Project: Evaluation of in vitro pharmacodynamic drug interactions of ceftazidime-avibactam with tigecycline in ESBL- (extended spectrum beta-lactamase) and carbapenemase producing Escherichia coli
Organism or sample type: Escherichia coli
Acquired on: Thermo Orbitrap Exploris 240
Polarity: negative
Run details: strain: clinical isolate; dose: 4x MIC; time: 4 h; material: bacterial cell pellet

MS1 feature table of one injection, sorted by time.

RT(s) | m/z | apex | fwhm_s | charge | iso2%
89 | 170.0475 | 4.2e5 | 4 | - | -
89 | 173.0471 | 4.1e5 | 4 | - | -
89 | 161.0471 | 4.0e5 | 6 | - | -
89 | 147.0314 | 3.9e5 | 5 | - | -
89 | 199.0740 | 3.8e5 | 4 | - | -
89 | 146.0362 | 3.4e5 | 4 | - | -
89 | 134.0725 | 3.3e5 | 4 | - | -
89 | 121.0283 | 3.1e5 | 5 | - | -
89 | 188.0580 | 3.0e5 | 7 | - | -
89 | 81.0459 | 2.8e5 | 4 | - | -
89 | 159.0315 | 2.8e5 | 7 | - | -
89 | 135.0315 | 2.7e5 | 6 | - | -
89 | 146.0474 | 2.7e5 | 6 | - | -
89 | 121.0409 | 2.6e5 | 7 | - | -
89 | 94.0048 | 2.5e5 | 5 | - | -
89 | 135.0202 | 2.5e5 | 15 | - | -
89 | 132.0399 | 2.4e5 | 5 | - | -
89 | 137.0359 | 2.3e5 | 8 | - | -
89 | 160.0519 | 2.3e5 | 10 | - | -
89 | 238.0849 | 2.3e5 | 7 | - | -
89 | 93.0208 | 2.2e5 | 7 | - | -
89 | 178.0624 | 2.2e5 | 6 | - | -
89 | 176.0580 | 2.2e5 | 7 | - | -
89 | 96.0092 | 2.1e5 | 17 | - | -
89 | 141.0208 | 2.0e5 | 3 | - | -
89 | 97.0045 | 2.0e5 | 6 | - | -
89 | 200.0581 | 2.0e5 | 7 | - | -
89 | 94.0412 | 1.9e5 | 14 | - | -
89 | 119.0253 | 1.8e5 | 14 | - | -
89 | 197.0583 | 1.8e5 | 7 | - | -
89 | 191.0577 | 1.7e5 | 9 | - | -
89 | 174.0424 | 1.7e5 | 15 | - | -
89 | 191.0941 | 1.7e5 | 4 | - | -
89 | 123.0202 | 1.6e5 | 15 | - | -
89 | 214.0931 | 1.6e5 | 5 | - | -
89 | 158.0362 | 1.5e5 | 7 | - | -
89 | 250.0848 | 1.5e5 | 6 | - | -
89 | 227.0689 | 1.5e5 | 9 | - | -
89 | 185.0584 | 1.5e5 | 6 | - | -
89 | 211.0953 | 1.4e5 | 2 | - | -
89 | 229.1812 | 1.4e5 | 10 | - | -
89 | 111.0565 | 1.3e5 | 12 | - | -
89 | 180.0781 | 1.3e5 | 6 | - | -
89 | 144.0443 | 1.3e5 | 5 | - | -
89 | 232.0843 | 1.3e5 | 6 | - | -
89 | 123.0314 | 1.3e5 | 13 | - | -
89 | 176.0468 | 1.3e5 | 6 | - | -
89 | 84.0092 | 1.2e5 | 11 | - | -
89 | 185.0471 | 1.2e5 | 16 | - | -
89 | 165.0415 | 1.2e5 | 16 | - | -
89 | 115.0303 | 1.2e5 | 6 | - | -
89 | 199.0627 | 1.1e5 | 5 | - | -
89 | 313.1766 | 1.1e5 | 8 | - | -
89 | 179.0577 | 1.1e5 | 14 | - | -
89 | 149.0835 | 1.0e5 | 12 | - | -
89 | 172.0519 | 1.0e5 | 15 | - | -
89 | 265.0960 | 9.7e4 | 4 | - | -
89 | 177.0420 | 9.3e4 | 16 | - | -
89 | 173.0582 | 9.2e4 | 7 | - | -
89 | 129.0923 | 1.9e6 | 5 | 1 | -
89 | 215.1655 | 3.0e5 | 9 | - | -
89 | 241.2176 | 3.0e5 | 23 | - | -
89 | 310.1742 | 2.9e5 | 9 | - | -
89 | 293.1877 | 1.6e5 | 4 | - | -
89 | 270.2078 | 1.5e5 | 6 | - | -
89 | 164.0832 | 1.3e5 | 16 | - | -
89 | 267.1002 | 1.1e5 | 3 | - | -
89 | 218.0685 | 9.6e4 | 7 | - | -
89 | 267.1968 | 9.0e4 | 8 | - | -
90 | 130.0412 | 2.2e6 | 4 | - | -
90 | 157.0522 | 2.2e6 | 4 | - | -
90 | 163.0628 | 2.0e6 | 4 | - | -
90 | 120.0569 | 1.9e6 | 4 | - | -
90 | 132.0569 | 1.8e6 | 4 | - | -
90 | 159.0678 | 1.6e6 | 4 | 1 | -
90 | 116.0256 | 1.4e6 | 4 | - | -
90 | 122.0361 | 1.4e6 | 4 | - | -
90 | 104.0256 | 1.2e6 | 4 | - | -
90 | 252.1006 | 7.3e5 | 4 | - | -
90 | 212.0944 | 5.3e5 | 4 | - | -
90 | 237.0896 | 5.3e5 | 6 | - | -
90 | 177.0784 | 5.3e5 | 4 | - | -
90 | 227.1054 | 4.7e5 | 4 | - | -
90 | 155.0365 | 4.7e5 | 7 | - | -
90 | 169.0522 | 4.6e5 | 4 | - | -
90 | 150.0675 | 4.3e5 | 4 | - | -
90 | 223.0740 | 4.2e5 | 4 | - | -
90 | 160.0631 | 3.9e5 | 4 | - | -
90 | 202.0737 | 3.9e5 | 13 | - | -
90 | 264.1005 | 3.7e5 | 4 | - | -
90 | 108.0568 | 3.6e5 | 6 | - | -
90 | 214.0738 | 3.2e5 | 8 | - | -
90 | 119.0365 | 3.1e5 | 6 | - | -
90 | 187.0739 | 3.1e5 | 6 | - | -
90 | 64.0068 | 2.4e5 | 9 | - | -
90 | 279.1115 | 2.3e5 | 6 | - | -
90 | 172.0712 | 1.7e5 | 6 | - | -
90 | 102.0100 | 1.7e5 | 5 | - | -
90 | 64.0193 | 1.7e5 | 6 | - | -
90 | 173.0664 | 1.5e5 | 14 | - | -
